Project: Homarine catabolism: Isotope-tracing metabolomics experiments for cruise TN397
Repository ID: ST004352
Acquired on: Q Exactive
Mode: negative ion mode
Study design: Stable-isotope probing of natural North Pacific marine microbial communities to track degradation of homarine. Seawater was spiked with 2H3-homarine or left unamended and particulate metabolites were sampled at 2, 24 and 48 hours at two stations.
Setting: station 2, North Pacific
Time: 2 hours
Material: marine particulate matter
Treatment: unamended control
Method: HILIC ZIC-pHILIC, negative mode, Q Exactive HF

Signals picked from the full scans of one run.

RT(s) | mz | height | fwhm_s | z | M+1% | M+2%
360 | 131.0434 | 5.4e4 | 6 | - | - | -
360 | 215.0933 | 4.5e4 | 5 | - | - | -
360 | 63.9913 | 4.3e4 | 7 | - | - | -
361 | 197.0827 | 4.5e4 | 8 | - | - | -
362 | 213.0891 | 1.1e5 | 9 | - | - | -
364 | 140.9854 | 7.9e4 | 34 | - | - | -
364 | 134.0543 | 5.4e4 | 13 | - | - | -
364 | 93.0190 | 5.3e4 | 4 | - | - | -
364 | 191.0568 | 5.0e4 | 8 | - | - | -
365 | 172.0622 | 2.4e5 | 20 | - | - | -
365 | 134.0462 | 1.9e5 | 7 | - | - | -
365 | 161.0825 | 1.8e5 | 19 | - | - | -
365 | 80.0242 | 1.2e5 | 19 | - | - | -
365 | 154.0614 | 6.0e4 | 6 | - | - | -
365 | 137.0539 | 5.4e4 | 8 | - | - | -
365 | 110.0712 | 4.3e4 | 4 | - | - | -
366 | 152.0378 | 7.4e4 | 16 | - | - | -
367 | 115.0058 | 4.4e4 | 19 | - | - | -
368 | 239.1129 | 4.2e4 | 30 | - | - | -
370 | 91.0389 | 3.2e5 | 15 | - | - | -
371 | 77.9685 | 4.7e4 | 17 | - | - | -
374 | 213.0890 | 1.1e5 | 10 | - | - | -
374 | 146.0463 | 7.1e4 | 11 | - | - | -
374 | 228.0888 | 7.0e4 | 15 | - | - | -
374 | 176.0824 | 6.7e4 | 24 | - | - | -
374 | 83.0433 | 6.2e4 | 23 | - | - | -
374 | 229.0843 | 5.8e4 | 11 | - | - | -
374 | 137.0430 | 4.9e4 | 20 | - | - | -
374 | 200.0573 | 4.8e4 | 16 | - | - | -
374 | 131.0435 | 4.3e4 | 6 | - | - | -
374 | 249.1780 | 4.0e4 | 5 | - | - | -
374 | 115.0138 | 3.8e4 | 7 | - | - | -
376 | 84.0192 | 3.1e5 | 6 | - | - | -
376 | 112.0505 | 2.4e5 | 6 | - | - | -
376 | 152.0458 | 2.1e5 | 6 | - | - | -
376 | 137.0459 | 1.6e5 | 6 | - | - | -
376 | 115.0502 | 1.3e5 | 8 | - | - | -
376 | 94.0035 | 1.2e5 | 7 | - | - | -
376 | 139.0504 | 1.2e5 | 8 | - | - | -
376 | 193.0727 | 1.1e5 | 18 | - | - | -
376 | 68.0242 | 9.0e4 | 7 | - | - | -
376 | 150.0301 | 8.9e4 | 10 | - | - | -
376 | 187.0731 | 8.4e4 | 13 | - | - | -
376 | 239.1399 | 8.3e4 | 28 | - | - | -
376 | 93.0195 | 8.0e4 | 7 | - | - | -
376 | 139.0616 | 7.5e4 | 9 | - | - | -
376 | 97.0032 | 7.4e4 | 8 | - | - | -
376 | 152.0822 | 7.4e4 | 6 | - | - | -
376 | 117.0194 | 6.2e4 | 12 | - | - | -
376 | 96.0192 | 6.1e4 | 7 | - | - | -
376 | 137.0540 | 5.9e4 | 9 | - | - | -
376 | 157.0115 | 5.8e4 | 9 | - | - | -
376 | 85.0031 | 5.6e4 | 7 | - | - | -
376 | 135.0384 | 4.6e4 | 11 | - | - | -
376 | 79.9562 | 4.4e4 | 14 | - | - | -
376 | 116.9334 | 4.3e4 | 11 | - | - | -
376 | 123.9604 | 3.7e4 | 15 | - | - | -
377 | 238.1276 | 5.5e4 | 50 | - | - | -
377 | 172.0067 | 1.4e5 | 15 | - | - | -
377 | 228.0697 | 4.5e4 | 19 | - | - | -
378 | 134.0588 | 6.6e4 | 36 | - | - | -
378 | 109.9409 | 5.7e4 | 48 | - | - | -
378 | 123.9160 | 3.8e4 | 6 | - | - | -
379 | 90.9701 | 3.9e4 | 6 | - | - | -
380 | 92.0494 | 1.4e5 | 42 | - | - | -
380 | 119.0339 | 7.0e4 | 14 | - | - | -
380 | 117.0546 | 3.9e4 | 19 | - | - | -
381 | 119.0240 | 2.1e5 | 4 | - | - | -
381 | 178.0615 | 9.9e4 | 18 | - | - | -
381 | 203.0933 | 7.8e4 | 39 | - | - | -
381 | 143.0353 | 6.8e4 | 34 | - | - | -
381 | 122.0238 | 5.4e4 | 20 | - | - | -
381 | 152.0344 | 4.4e4 | 8 | - | - | -
382 | 152.0015 | 6.9e4 | 19 | - | - | -
382 | 199.1700 | 5.6e4 | 24 | - | - | -
383 | 61.0044 | 8.4e4 | 43 | - | - | -
384 | 214.0804 | 1.3e5 | 18 | - | - | -
384 | 95.9750 | 8.2e4 | 58 | - | - | -
384 | 80.9157 | 6.7e4 | 51 | - | - | -
384 | 336.3276 | 6.5e4 | 17 | - | - | -
384 | 80.0109 | 5.6e4 | 17 | - | - | -
385 | 215.0095 | 4.2e4 | 8 | - | - | -
386 | 159.0767 | 1.5e5 | 34 | - | - | -
388 | 135.0667 | 4.0e5 | 5 | - | - | -
388 | 125.0346 | 3.8e5 | 4 | - | - | -
388 | 113.0346 | 3.7e5 | 4 | - | - | -
388 | 121.0397 | 3.4e5 | 5 | - | - | -
388 | 134.0714 | 3.4e5 | 11 | - | - | -
388 | 149.0460 | 3.2e5 | 7 | - | - | -
388 | 116.0243 | 3.0e5 | 15 | - | - | -
388 | 98.0348 | 2.9e5 | 5 | - | - | -
388 | 146.0714 | 2.9e5 | 15 | - | - | -
388 | 94.0035 | 2.6e5 | 3 | - | - | -
388 | 140.0456 | 2.6e5 | 5 | - | - | -
388 | 160.0620 | 2.5e5 | 5 | - | - | -
388 | 94.0287 | 2.4e5 | 8 | - | - | -
388 | 161.0451 | 2.4e5 | 30 | - | - | -
388 | 152.0457 | 2.4e5 | 4 | - | - | -
388 | 138.0299 | 2.4e5 | 4 | - | - | -
388 | 137.0458 | 2.4e5 | 6 | - | - | -
388 | 164.0458 | 2.2e5 | 5 | - | - | -
388 | 112.0505 | 2.2e5 | 5 | - | - | -
388 | 137.0347 | 2.2e5 | 5 | - | - | -
388 | 94.0399 | 2.1e5 | 4 | - | - | -
388 | 104.0243 | 2.0e5 | 5 | - | - | -
388 | 165.0774 | 2.0e5 | 5 | - | - | -
388 | 123.0189 | 2.0e5 | 4 | - | - | -
388 | 146.0351 | 1.8e5 | 11 | - | - | -
388 | 151.0617 | 1.8e5 | 4 | - | - | -
388 | 72.9919 | 1.7e5 | 4 | - | - | -
388 | 96.0080 | 1.7e5 | 4 | - | - | -
388 | 80.0242 | 1.7e5 | 5 | - | - | -
388 | 126.0299 | 1.6e5 | 7 | - | - | -
388 | 101.0345 | 1.6e5 | 4 | - | - | -
388 | 187.0619 | 1.6e5 | 12 | - | - | -
388 | 120.0193 | 1.5e5 | 7 | - | - | -
388 | 72.0079 | 1.4e5 | 6 | - | - | -
388 | 88.0029 | 1.4e5 | 4 | - | - | -
388 | 79.0289 | 1.4e5 | 10 | - | - | -
388 | 100.0029 | 1.4e5 | 6 | - | - | -
388 | 150.0299 | 1.4e5 | 8 | - | - | -
388 | 191.0932 | 1.3e5 | 11 | - | - | -
388 | 87.0188 | 1.3e5 | 8 | - | - | -
388 | 188.0932 | 1.2e5 | 19 | - | - | -
388 | 213.0891 | 1.2e5 | 19 | - | - | -
388 | 147.0303 | 1.2e5 | 5 | - | - | -
388 | 146.0463 | 1.2e5 | 7 | - | - | -
388 | 141.0297 | 1.1e5 | 6 | - | - | -
388 | 183.0671 | 1.1e5 | 15 | - | - | -
388 | 110.0237 | 1.1e5 | 17 | - | - | -
388 | 151.0504 | 1.1e5 | 17 | - | - | -
388 | 155.0355 | 1.0e5 | 9 | - | - | -
388 | 123.0302 | 9.9e4 | 7 | - | - | -
388 | 93.0447 | 9.9e4 | 6 | - | - | -
388 | 99.0553 | 9.3e4 | 7 | - | - | -
388 | 169.0512 | 8.3e4 | 9 | - | - | -
388 | 176.0571 | 8.0e4 | 6 | - | - | -
388 | 93.0002 | 7.6e4 | 14 | - | - | -
388 | 116.0343 | 7.6e4 | 28 | - | - | -
388 | 228.0888 | 6.5e4 | 10 | - | - | -
388 | 187.0732 | 5.8e4 | 10 | - | - | -
388 | 237.0891 | 5.6e4 | 9 | - | - | -
388 | 196.0624 | 5.5e4 | 14 | - | - | -
388 | 158.0351 | 5.4e4 | 18 | - | - | -
388 | 103.0390 | 4.0e4 | 5 | - | - | -
388 | 226.9118 | 3.8e4 | 12 | - | - | -
389 | 201.0890 | 6.3e4 | 12 | - | - | -
389 | 211.0734 | 5.4e4 | 10 | - | - | -
389 | 211.9122 | 4.9e4 | 6 | - | - | -
389 | 114.0550 | 4.6e4 | 22 | - | - | -
390 | 61.0174 | 3.6e5 | 7 | - | - | -
390 | 117.0447 | 7.5e4 | 52 | - | - | -
390 | 107.0491 | 4.2e4 | 6 | - | - | -
391 | 251.0786 | 8.4e4 | 22 | - | - | -
391 | 197.0828 | 6.7e4 | 9 | - | - | -
391 | 189.0887 | 4.1e4 | 8 | - | - | -
392 | 117.9277 | 4.1e4 | 9 | - | - | -
393 | 93.0276 | 5.7e4 | 29 | - | - | -
394 | 107.0370 | 1.2e5 | 32 | - | - | -
394 | 158.0716 | 1.1e5 | 10 | - | - | -
394 | 174.0666 | 8.4e4 | 20 | - | - | -
394 | 230.1048 | 6.0e4 | 10 | - | - | -
394 | 108.0444 | 6.0e4 | 40 | - | - | -
394 | 131.0435 | 5.5e4 | 10 | - | - | -
395 | 243.0622 | 2.3e5 | 21 | - | - | -
395 | 200.0571 | 5.8e4 | 6 | - | - | -
395 | 93.0002 | 3.9e4 | 11 | - | - | -
396 | 203.0933 | 5.1e4 | 4 | - | - | -
396 | 115.0052 | 4.2e4 | 13 | - | - | -
397 | 306.0582 | 1.1e5 | 20 | - | - | -
397 | 99.0076 | 5.0e4 | 10 | - | - | -
399 | 77.9685 | 7.8e4 | 28 | - | - | -
400 | 337.9065 | 5.5e4 | 9 | - | - | -
400 | 78.9177 | 4.8e4 | 14 | - | - | -
400 | 221.1544 | 4.3e4 | 32 | - | - | -
401 | 172.9573 | 3.1e5 | 26 | - | - | -
401 | 154.9465 | 1.1e5 | 26 | - | - | -
401 | 214.0813 | 8.9e4 | 8 | - | - | -
402 | 235.9535 | 4.5e4 | 12 | - | - | -
402 | 222.9699 | 3.8e4 | 11 | - | - | -
403 | 178.0616 | 1.2e5 | 4 | - | - | -
403 | 112.0395 | 1.1e5 | 3 | - | - | -
403 | 179.0569 | 9.7e4 | 10 | - | - | -
403 | 112.0506 | 9.6e4 | 3 | - | - | -
403 | 149.0824 | 8.9e4 | 17 | - | - | -
403 | 99.0553 | 7.4e4 | 9 | - | - | -
403 | 121.0590 | 6.8e4 | 22 | - | - | -
403 | 176.0824 | 6.5e4 | 7 | - | - | -
403 | 126.0299 | 6.2e4 | 12 | - | - | -
403 | 155.0355 | 6.1e4 | 15 | - | - | -
403 | 176.0572 | 5.4e4 | 8 | - | - | -
403 | 125.0710 | 5.1e4 | 6 | - | - | -
403 | 117.0546 | 4.5e4 | 8 | - | - | -
403 | 227.1049 | 3.9e4 | 11 | - | - | -
404 | 93.0195 | 5.1e4 | 11 | - | - | -
404 | 196.0624 | 4.8e4 | 7 | - | - | -
405 | 61.0173 | 3.1e5 | 5 | - | - | -
406 | 78.9657 | 5.6e4 | 29 | - | - | -
406 | 150.0300 | 4.2e4 | 6 | - | - | -
407 | 116.9274 | 1.7e5 | 11 | - | - | -
407 | 194.9054 | 4.2e4 | 11 | - | - | -
408 | 134.0545 | 4.0e4 | 11 | - | - | -
410 | 80.0107 | 4.9e4 | 9 | - | - | -
410 | 248.7661 | 4.9e4 | 10 | - | - | -
410 | 337.9069 | 4.7e4 | 6 | - | - | -
410 | 203.0932 | 4.2e4 | 9 | - | - | -
411 | 61.0175 | 3.9e5 | 9 | - | - | -
411 | 109.9409 | 5.0e4 | 13 | - | - | -
411 | 171.1383 | 5.0e4 | 28 | - | - | -
411 | 115.0026 | 4.3e4 | 6 | - | - | -
412 | 188.0572 | 5.5e4 | 9 | - | - | -
412 | 226.9102 | 4.4e4 | 17 | - | - | -
412 | 249.1778 | 4.4e4 | 7 | - | - | -
412 | 302.0007 | 4.1e4 | 6 | - | - | -
413 | 204.0886 | 9.2e4 | 9 | - | - | -
414 | 336.0795 | 8.8e4 | 10 | - | - | -
414 | 212.2359 | 4.7e4 | 8 | - | - | -
414 | 94.0368 | 4.3e4 | 17 | - | - | -
415 | 94.0035 | 1.1e5 | 11 | - | - | -
415 | 114.0550 | 4.5e4 | 8 | - | - | -
417 | 115.0058 | 5.2e4 | 39 | - | - | -
418 | 79.9562 | 2.1e5 | 40 | - | - | -
418 | 106.9797 | 1.8e5 | 40 | - | - | -
418 | 298.9568 | 1.5e5 | 12 | - | - | -
418 | 159.0292 | 1.4e5 | 40 | - | - | -
418 | 61.0359 | 1.2e5 | 25 | - | - | -
418 | 61.0368 | 7.6e4 | 11 | - | - | -
418 | 61.0100 | 5.1e4 | 13 | - | - | -
421 | 76.9868 | 3.4e5 | 5 | - | - | -
421 | 189.0777 | 2.5e5 | 5 | - | - | -
421 | 173.0825 | 2.5e5 | 5 | - | - | -
421 | 160.0509 | 1.8e5 | 6 | - | - | -
421 | 202.0731 | 1.7e5 | 6 | - | - | -
421 | 216.0889 | 1.5e5 | 11 | - | - | -
421 | 112.0395 | 1.4e5 | 5 | - | - | -
421 | 191.0933 | 1.3e5 | 9 | - | - | -
421 | 164.0822 | 1.2e5 | 7 | - | - | -
421 | 138.0300 | 1.1e5 | 12 | - | - | -
421 | 117.0192 | 1.1e5 | 15 | - | - | -
421 | 199.0734 | 9.5e4 | 42 | - | - | -
421 | 187.0733 | 8.5e4 | 10 | - | - | -
421 | 149.0825 | 8.5e4 | 14 | - | - | -
421 | 205.0726 | 7.9e4 | 6 | - | - | -
421 | 158.0353 | 7.9e4 | 5 | - | - | -
421 | 115.0291 | 7.2e4 | 11 | - | - | -
421 | 150.0300 | 6.6e4 | 14 | - | - | -
421 | 99.0553 | 5.8e4 | 13 | - | - | -
421 | 141.0659 | 5.0e4 | 9 | - | - | -
422 | 175.0619 | 3.8e5 | 5 | - | - | -
422 | 108.0556 | 3.5e5 | 5 | - | - | -
422 | 108.0192 | 3.4e5 | 5 | - | - | -
422 | 135.0667 | 3.3e5 | 5 | - | - | -
422 | 146.0714 | 2.8e5 | 5 | - | - | -
422 | 61.1153 | 2.8e5 | 63 | - | - | -
422 | 149.0460 | 2.6e5 | 4 | - | - | -
422 | 84.0079 | 2.4e5 | 337 | - | - | -
422 | 121.0397 | 2.2e5 | 8 | - | - | -
422 | 172.0621 | 2.2e5 | 6 | - | - | -
422 | 133.0398 | 2.1e5 | 5 | - | - | -
422 | 160.0620 | 2.0e5 | 5 | - | - | -
422 | 200.0937 | 1.9e5 | 5 | - | - | -
422 | 119.0240 | 1.9e5 | 5 | - | - | -
422 | 94.0287 | 1.9e5 | 5 | - | - | -
422 | 190.0729 | 1.8e5 | 6 | - | - | -
422 | 96.9589 | 1.8e5 | 4 | - | - | -
422 | 135.0554 | 1.7e5 | 6 | - | - | -
422 | 161.0826 | 1.7e5 | 7 | - | - | -
422 | 198.0781 | 1.6e5 | 6 | - | - | -
422 | 151.0616 | 1.6e5 | 5 | - | - | -
422 | 174.0779 | 1.6e5 | 7 | - | - | -
422 | 146.0351 | 1.5e5 | 6 | - | - | -
422 | 184.0622 | 1.5e5 | 5 | - | - | -
422 | 187.0620 | 1.4e5 | 7 | - | - | -
422 | 127.0503 | 1.4e5 | 7 | - | - | -
422 | 173.0462 | 1.3e5 | 7 | - | - | -
422 | 140.0456 | 1.3e5 | 5 | - | - | -
422 | 109.0509 | 1.3e5 | 5 | - | - | -
422 | 164.0458 | 1.3e5 | 4 | - | - | -
422 | 225.0891 | 1.3e5 | 11 | - | - | -
422 | 142.0401 | 8.5e4 | 5 | - | - | -
422 | 228.0887 | 8.2e4 | 10 | - | - | -
422 | 143.0354 | 7.5e4 | 9 | - | - | -
422 | 137.0459 | 7.4e4 | 15 | - | - | -
422 | 100.0029 | 6.2e4 | 17 | - | - | -
422 | 96.0444 | 6.1e4 | 5 | - | - | -
422 | 125.0710 | 5.0e4 | 6 | - | - | -
422 | 154.0613 | 4.8e4 | 9 | - | - | -
422 | 119.0604 | 1.3e5 | 24 | - | - | -
422 | 79.0290 | 8.3e4 | 16 | - | - | -
422 | 146.0463 | 7.8e4 | 9 | - | - | -
422 | 169.0513 | 5.5e4 | 24 | - | - | -
422 | 112.0142 | 4.6e4 | 10 | - | - | -
422 | 77.9685 | 4.5e4 | 12 | - | - | -
422 | 239.1129 | 4.0e4 | 9 | - | - | -
423 | 61.0270 | 1.3e5 | 46 | - | - | -
423 | 214.0808 | 1.1e5 | 17 | - | - | -
423 | 150.0164 | 9.5e4 | 13 | - | - | -
423 | 339.1232 | 6.5e4 | 16 | - | - | -
423 | 93.0002 | 5.6e4 | 14 | - | - | -
423 | 78.9177 | 4.5e4 | 16 | - | - | -
425 | 135.0302 | 2.0e5 | 19 | - | - | -
425 | 199.1700 | 6.6e4 | 32 | - | - | -
426 | 167.0569 | 1.8e5 | 88 | - | - | -
426 | 114.9352 | 6.5e4 | 47 | - | - | -
426 | 228.0697 | 6.0e4 | 29 | - | - | -
427 | 116.9275 | 1.7e5 | 60 | - | - | -
427 | 302.0008 | 1.1e5 | 11 | - | - | -
427 | 61.0038 | 9.5e4 | 16 | - | - | -
427 | 157.0114 | 6.4e4 | 36 | - | - | -
431 | 138.0187 | 1.2e5 | 167 | - | - | -
431 | 148.0430 | 1.1e5 | 18 | - | - | -
431 | 109.0050 | 9.9e4 | 21 | - | - | -
431 | 170.9962 | 9.2e4 | 22 | - | - | -
432 | 137.0459 | 7.6e4 | 25 | - | - | -
432 | 112.0393 | 6.3e4 | 22 | - | - | -
432 | 116.0342 | 5.4e4 | 7 | - | - | -
432 | 107.0491 | 4.6e4 | 22 | - | - | -
432 | 155.0355 | 4.1e4 | 9 | - | - | -
433 | 121.0509 | 4.2e5 | 26 | - | - | -
433 | 84.0192 | 1.4e5 | 10 | - | - | -
433 | 76.0028 | 1.2e5 | 9 | - | - | -
433 | 96.0444 | 4.2e4 | 6 | - | - | -
433 | 76.9868 | 4.3e5 | 6 | - | - | -
433 | 84.0272 | 8.3e4 | 25 | - | - | -
433 | 152.0457 | 7.9e4 | 51 | - | - | -
433 | 109.0509 | 7.3e4 | 10 | - | - | -
433 | 174.0666 | 6.0e4 | 15 | - | - | -
433 | 149.0825 | 5.1e4 | 6 | - | - | -
434 | 79.0290 | 6.9e4 | 38 | - | - | -
434 | 100.0029 | 6.5e4 | 23 | - | - | -
434 | 99.0553 | 5.6e4 | 15 | - | - | -
434 | 337.9066 | 4.8e4 | 9 | - | - | -
435 | 191.0569 | 4.4e4 | 7 | - | - | -
436 | 183.0671 | 4.9e4 | 14 | - | - | -
437 | 196.0624 | 6.5e4 | 11 | - | - | -
437 | 226.0833 | 4.1e4 | 8 | - | - | -
438 | 336.0795 | 6.7e4 | 26 | - | - | -
439 | 61.0174 | 3.9e5 | 7 | - | - | -
439 | 113.0235 | 4.6e4 | 8 | - | - | -
440 | 77.9684 | 5.0e4 | 30 | - | - | -
442 | 126.9946 | 9.9e4 | 38 | - | - | -
442 | 125.9898 | 8.9e4 | 39 | - | - | -
443 | 102.0549 | 2.0e5 | 353 | - | - | -
443 | 171.1384 | 7.4e4 | 13 | - | - | -
443 | 157.0114 | 5.4e4 | 22 | - | - | -
443 | 146.9723 | 3.9e4 | 5 | - | - | -
445 | 61.0175 | 4.2e5 | 8 | - | - | -
445 | 122.9748 | 6.4e4 | 53 | - | - | -
445 | 211.9123 | 4.9e4 | 4 | - | - | -
446 | 283.1302 | 9.2e4 | 21 | - | - | -
446 | 146.0543 | 5.7e4 | 9 | - | - | -
446 | 213.0890 | 5.5e4 | 10 | - | - | -
446 | 93.0447 | 4.5e4 | 9 | - | - | -
446 | 80.0107 | 3.9e4 | 18 | - | - | -
447 | 162.0414 | 3.6e5 | 25 | - | - | -
447 | 164.0823 | 7.5e4 | 31 | - | - | -
447 | 95.0603 | 6.9e4 | 26 | - | - | -
447 | 93.0003 | 5.2e4 | 30 | - | - | -
447 | 68.0243 | 4.9e4 | 8 | - | - | -
448 | 216.0890 | 7.7e4 | 15 | - | - | -
448 | 139.0504 | 5.6e4 | 13 | - | - | -
448 | 84.0444 | 5.6e4 | 18 | - | - | -
448 | 94.0035 | 4.7e4 | 6 | - | - | -
448 | 109.0509 | 4.3e4 | 8 | - | - | -
448 | 126.0299 | 4.3e4 | 13 | - | - | -
449 | 117.0191 | 4.8e4 | 18 | - | - | -
449 | 228.0886 | 4.6e4 | 9 | - | - | -
449 | 109.9410 | 4.0e4 | 9 | - | - | -
450 | 122.0713 | 5.6e4 | 8 | - | - | -
450 | 61.0096 | 5.4e4 | 5 | - | - | -
451 | 149.0824 | 4.0e4 | 7 | - | - | -
451 | 121.0590 | 3.8e4 | 8 | - | - | -
452 | 61.0036 | 1.1e5 | 14 | - | - | -
454 | 146.0450 | 1.7e5 | 14 | - | - | -
454 | 61.0050 | 6.5e4 | 13 | - | - | -
454 | 129.0548 | 5.3e4 | 27 | - | - | -
454 | 199.0733 | 5.0e4 | 11 | - | - | -
455 | 155.0818 | 1.1e5 | 14 | - | - | -
455 | 154.9466 | 6.5e4 | 36 | - | - | -
456 | 214.0803 | 9.3e4 | 26 | - | - | -
456 | 235.9535 | 5.8e4 | 10 | - | - | -
456 | 114.0549 | 3.9e4 | 8 | - | - | -
457 | 61.0430 | 5.8e4 | 33 | - | - | -
457 | 239.1061 | 4.8e4 | 16 | - | - | -
457 | 113.0233 | 4.2e4 | 7 | - | - | -
457 | 337.9065 | 4.2e4 | 17 | - | - | -
458 | 146.0544 | 7.0e4 | 11 | - | - | -
458 | 117.0190 | 5.7e4 | 15 | - | - | -
458 | 115.0291 | 5.0e4 | 26 | - | - | -
458 | 93.0190 | 4.5e4 | 26 | - | - | -
459 | 142.0401 | 5.8e4 | 19 | - | - | -
459 | 112.0394 | 5.3e4 | 15 | - | - | -
459 | 213.0894 | 3.9e4 | 5 | - | - | -
460 | 339.1232 | 5.6e4 | 15 | - | - | -
460 | 115.0026 | 3.9e4 | 13 | - | - | -
461 | 101.0233 | 8.8e4 | 9 | - | - | -
461 | 176.0573 | 3.8e4 | 9 | - | - | -
461 | 129.0309 | 3.8e4 | 11 | - | - | -
462 | 172.9573 | 2.6e5 | 22 | - | - | -
462 | 302.0008 | 1.4e5 | 12 | - | - | -
